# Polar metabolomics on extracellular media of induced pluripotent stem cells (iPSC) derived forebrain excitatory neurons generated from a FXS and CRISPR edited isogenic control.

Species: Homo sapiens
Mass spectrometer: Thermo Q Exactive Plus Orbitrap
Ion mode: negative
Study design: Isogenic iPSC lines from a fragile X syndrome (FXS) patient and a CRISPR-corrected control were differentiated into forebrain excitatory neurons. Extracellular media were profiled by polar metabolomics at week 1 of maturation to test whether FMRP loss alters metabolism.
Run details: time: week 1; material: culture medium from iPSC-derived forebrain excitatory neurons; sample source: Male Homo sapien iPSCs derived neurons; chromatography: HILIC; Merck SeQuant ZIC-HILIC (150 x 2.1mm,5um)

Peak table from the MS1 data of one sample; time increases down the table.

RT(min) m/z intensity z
4.09 268.925 3.2e4 -
4.11 84.019 9.7e4 -
4.11 106.043 7.4e4 -
4.11 178.073 7.1e4 -
4.11 126.030 6.6e4 -
4.11 179.093 4.5e4 -
4.11 163.025 3.4e4 -
4.14 131.060 6.4e4 -
4.14 158.081 4.7e4 -
4.14 137.939 4.6e4 -
4.14 123.038 4.4e4 -
4.14 164.034 3.5e4 -
4.14 188.046 3.4e4 -
4.16 117.020 2.8e5 -
4.16 199.073 1.8e5 -
4.16 199.062 1.5e5 -
4.16 147.055 9.1e4 -
4.16 174.041 8.3e4 -
4.16 282.111 7.7e4 -
4.16 181.051 7.2e4 -
4.16 231.088 7.2e4 -
4.16 199.081 6.6e4 -
4.16 149.071 6.3e4 -
4.16 217.084 6.2e4 -
4.16 215.057 6.1e4 -
4.16 186.041 6.0e4 -
4.16 206.068 5.8e4 -
4.16 208.062 5.6e4 -
4.16 271.095 5.5e4 -
4.16 163.069 5.4e4 -
4.16 242.068 5.4e4 -
4.16 175.098 5.2e4 -
4.16 139.061 5.1e4 -
4.16 244.120 4.9e4 -
4.16 127.014 4.4e4 -
4.16 163.050 4.4e4 -
4.16 171.030 4.3e4 -
4.16 204.052 4.3e4 -
4.16 214.092 4.2e4 -
4.16 226.092 4.2e4 -
4.16 280.132 4.0e4 -
4.16 181.072 3.9e4 -
4.16 192.041 3.9e4 -
4.16 235.083 3.6e4 -
4.16 167.107 3.6e4 -
4.16 221.068 3.4e4 -
4.16 233.104 3.3e4 -
4.18 146.046 8.9e4 -
4.18 92.013 6.8e4 -
4.18 153.066 5.6e4 -
4.18 186.067 5.2e4 -
4.18 192.088 4.7e4 -
4.18 93.027 4.5e4 -
4.18 74.992 3.7e4 -
4.18 147.075 3.5e4 -
4.21 182.056 3.9e4 -
4.21 194.056 3.7e4 -
4.21 165.018 3.6e4 -
4.23 115.003 1.0e5 -
4.23 154.086 6.0e4 -
4.23 312.012 5.9e4 -
4.23 194.905 3.9e4 -
4.23 154.946 3.7e4 -
4.26 103.039 5.0e4 -
4.28 221.104 1.6e5 -
4.28 152.082 4.9e4 -
4.28 151.039 4.3e4 -
4.28 99.055 4.0e4 -
4.31 117.020 1.9e5 -
4.31 468.130 1.5e5 1
4.31 164.065 6.9e4 -
4.31 94.037 4.6e4 -
4.31 141.020 4.6e4 -
4.31 151.014 4.5e4 -
4.31 256.120 4.4e4 -
4.31 190.081 4.2e4 -
4.31 188.939 3.5e4 -
4.33 93.977 1.2e5 -
4.33 106.044 7.4e4 -
4.33 222.097 6.6e4 -
4.33 124.039 5.2e4 -
4.33 96.044 5.0e4 -
4.33 216.052 5.0e4 -
4.33 201.041 4.4e4 -
4.33 179.093 4.4e4 -
4.33 92.971 3.9e4 -
4.33 112.984 3.9e4 -
4.33 326.066 3.5e4 -
4.33 80.010 3.5e4 -
4.35 281.108 1.0e5 -
4.35 157.086 4.5e4 -
4.35 305.079 4.2e4 -
4.35 175.098 3.6e4 -
4.38 260.094 6.3e4 -
4.40 257.116 8.4e4 -
4.40 112.003 5.0e4 -
4.40 84.044 4.5e4 -
4.40 103.039 4.1e4 -
4.40 83.032 4.0e4 -
4.40 115.058 3.9e4 -
